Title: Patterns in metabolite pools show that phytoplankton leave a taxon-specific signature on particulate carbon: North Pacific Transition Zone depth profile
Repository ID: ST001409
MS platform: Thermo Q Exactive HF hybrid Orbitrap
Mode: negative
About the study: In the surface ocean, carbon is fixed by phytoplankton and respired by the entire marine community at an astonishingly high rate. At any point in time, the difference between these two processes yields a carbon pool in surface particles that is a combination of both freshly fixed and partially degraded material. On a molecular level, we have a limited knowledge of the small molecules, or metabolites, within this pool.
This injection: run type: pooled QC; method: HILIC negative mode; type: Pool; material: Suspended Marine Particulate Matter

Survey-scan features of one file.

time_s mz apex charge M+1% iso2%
1007 66.009 2.8e5 - - -
1007 82.040 2.4e5 - - -
1007 107.024 2.2e5 - - -
1007 122.035 2.1e5 - - -
1007 65.997 2.1e5 - - -
1007 159.067 1.8e5 - - -
1007 108.019 1.7e5 - - -
1007 97.040 1.6e5 - - -
1007 88.987 8.8e4 - - -
1007 152.046 8.3e4 - - -
1008 61.027 3.1e5 - - -
1008 61.004 2.1e5 - - -
1010 175.062 1.6e5 - - -
1010 111.019 1.2e5 - - -
1010 134.894 1.1e5 - - -
1010 191.976 9.0e4 - - -
1011 99.019 1.5e5 - - -
1011 101.035 1.5e5 - - -
1011 184.007 1.2e5 - - -
1011 123.056 3.0e5 - - -
1011 134.035 2.8e5 - - -
1011 157.051 2.4e5 - - -
1011 138.067 1.5e5 - - -
1011 114.019 1.1e5 - - -
1012 99.925 1.4e5 - - -
1012 121.040 1.3e5 - - -
1013 227.510 2.0e5 - - -
1013 60.974 1.4e5 - - -
1014 189.078 1.4e5 - - -
1015 61.010 1.6e5 - - -
1016 206.953 7.6e4 - - -
1017 105.045 2.5e5 - - -
1018 88.987 1.2e5 - - -
1018 107.933 9.5e4 - - -
1018 112.985 9.4e4 - - -
1019 110.035 2.3e5 - - -
1019 147.067 1.6e5 - - -
1019 112.998 1.2e5 - - -
1019 146.035 1.0e5 - - -
1019 103.988 8.8e4 - - -
1020 61.004 2.9e5 - - -
1022 158.008 1.2e5 - - -
1023 150.950 1.3e5 - - -
1024 196.928 1.2e5 - - -
1024 191.975 1.1e5 - - -
1024 160.979 8.8e4 - - -
1024 162.893 7.0e4 - - -
1028 348.870 3.5e5 - - -
1028 61.018 3.4e5 - - -
1029 131.036 4.0e5 - - -
1029 92.024 3.7e5 - - -
1029 60.948 3.4e5 - - -
1029 61.027 3.1e5 - - -
1029 133.051 2.1e5 - - -
1029 138.067 1.4e5 - - -
1029 137.035 1.4e5 - - -
1030 216.830 9.8e4 - - -
1031 65.997 1.8e5 - - -
1032 189.078 1.3e5 - - -
1032 107.933 7.4e4 - - -
1032 74.024 1.4e5 - - -
1033 120.056 3.6e5 - - -
1033 148.051 3.3e5 - - -
1033 159.067 2.0e5 - - -
1033 171.067 2.0e5 - - -
1033 147.067 1.5e5 - - -
1033 118.903 1.3e5 - - -
1033 144.056 1.1e5 - - -
1033 177.078 1.1e5 - - -
1034 118.040 2.9e5 - - -
1034 122.035 2.8e5 - - -
1034 157.051 2.1e5 - - -
1034 93.008 1.9e5 - - -
1034 187.062 1.0e5 - - -
1035 92.959 3.4e5 - - -
1036 100.039 1.1e5 - - -
1039 121.040 1.3e5 - - -
1039 138.019 9.8e4 - - -
1040 61.027 3.5e5 - - -
1040 132.867 1.8e5 - - -
1040 171.139 1.1e5 - - -
1040 118.941 1.0e5 - - -
1041 85.028 1.0e5 - - -
1042 61.998 1.7e5 - - -
1042 117.040 1.5e5 - - -
1044 103.988 1.0e5 - - -
1045 134.981 4.4e5 - - -
1045 107.024 1.3e5 - - -
1045 221.801 8.2e4 - - -
1048 61.036 3.4e5 - - -
1048 60.948 3.2e5 - - -
1048 65.013 1.4e5 - - -
1048 129.091 1.3e5 - - -
1051 112.985 9.0e4 - - -
1052 60.974 1.3e5 - - -
1052 104.985 8.5e4 - - -
1053 108.019 1.8e5 - - -
1053 116.906 1.4e5 - - -
1053 95.024 2.3e5 - - -
1053 147.067 1.4e5 - - -
1053 111.055 1.4e5 - - -
1053 175.062 1.3e5 - - -
1053 138.066 1.3e5 - - -
1054 97.040 1.5e5 - - -
1054 107.933 1.1e5 - - -
1055 60.968 1.4e5 - - -
1056 150.067 2.3e5 - - -
1056 159.067 2.1e5 - - -
1056 111.019 1.2e5 - - -
1056 184.007 1.1e5 - - -
1056 149.046 7.4e4 - - -
1058 61.009 1.7e5 - - -
1059 82.029 3.8e5 - - -
1059 123.055 2.4e5 - - -
1059 124.051 1.7e5 - - -
1059 157.051 1.7e5 - - -
1059 189.078 1.3e5 - - -
1059 114.019 1.2e5 - - -
1060 143.915 4.2e5 - - -
1060 99.925 4.1e5 - - -
1060 134.894 2.7e5 - - -
1060 158.008 1.4e5 - - -
1063 194.906 1.8e5 - - -
1063 118.926 1.1e5 - - -
1063 60.957 3.1e5 - - -
1064 171.139 9.7e4 - - -
1067 209.009 3.8e5 - - -
1067 118.941 1.1e5 - - -
1067 129.091 9.9e4 - - -
1068 515.164 1.3e5 - - -
1069 165.019 1.5e5 - - -
1069 112.985 8.9e4 - - -
1070 60.980 1.8e5 - - -
1070 108.019 1.5e5 - - -
1072 145.051 4.6e5 - - -
1072 92.024 3.7e5 - - -
1072 82.029 3.3e5 - - -
1072 122.035 3.2e5 - - -
1072 60.973 1.7e5 - - -
1072 114.019 1.4e5 - - -
1073 100.039 9.4e4 - - -
1075 131.082 1.7e5 - - -
1075 61.010 1.7e5 - - -
1075 152.917 1.2e5 - - -
1077 60.974 1.9e5 - - -
1077 61.009 1.8e5 - - -
1078 252.921 1.9e5 - - -
1079 118.040 1.8e5 - - -
1079 112.936 1.5e5 - - -
1080 74.024 1.1e5 - - -
1081 130.040 2.3e5 - - -
1081 133.051 1.7e5 - - -
1082 112.998 1.0e5 - - -
1082 104.985 9.0e4 - - -
1083 212.835 2.7e5 - - -
1084 227.505 2.1e5 - - -
1087 116.906 1.7e5 - - -
1087 100.985 1.5e5 - - -
1087 92.024 3.7e5 - - -
1087 107.024 1.9e5 - - -
1087 111.055 1.7e5 - - -
1088 65.013 2.3e5 - - -
1088 213.073 9.9e4 - - -
1089 107.933 1.1e5 - - -
1090 121.051 1.9e5 - - -
1090 61.010 1.9e5 - - -
1091 99.019 1.2e5 - - -
1092 129.091 1.3e5 - - -
1092 152.917 1.1e5 - - -
1092 162.067 1.1e5 - - -
1094 114.019 8.0e4 - - -
1095 61.005 1.3e5 - - -
1096 61.018 4.5e5 - - -
1097 60.957 3.4e5 - - -
1097 61.036 2.6e5 - - -
1097 118.903 1.4e5 - - -
1097 117.018 1.2e5 - - -
1098 61.009 1.3e5 - - -
1098 94.956 1.2e5 - - -
1099 60.968 2.8e5 - - -
1100 348.870 2.8e5 - - -
1102 346.873 3.6e5 - - -
1102 74.024 1.2e5 - - -
1103 61.018 3.0e5 - - -
1103 184.007 1.1e5 - - -
1104 112.985 1.2e5 - - -
1104 85.028 8.3e4 - - -
1105 124.051 1.9e5 - - -
1105 118.903 1.3e5 - - -
1105 103.989 1.2e5 - - -
1106 133.984 4.2e5 - - -
1106 60.979 1.5e5 - - -
1106 216.830 1.4e5 - - -
1106 111.019 1.2e5 - - -
1106 100.039 1.2e5 - - -
1107 61.008 1.7e5 - - -
1107 60.975 1.4e5 - - -
1107 206.952 1.4e5 - - -
1107 160.979 1.3e5 - - -
1108 92.024 4.7e5 - - -
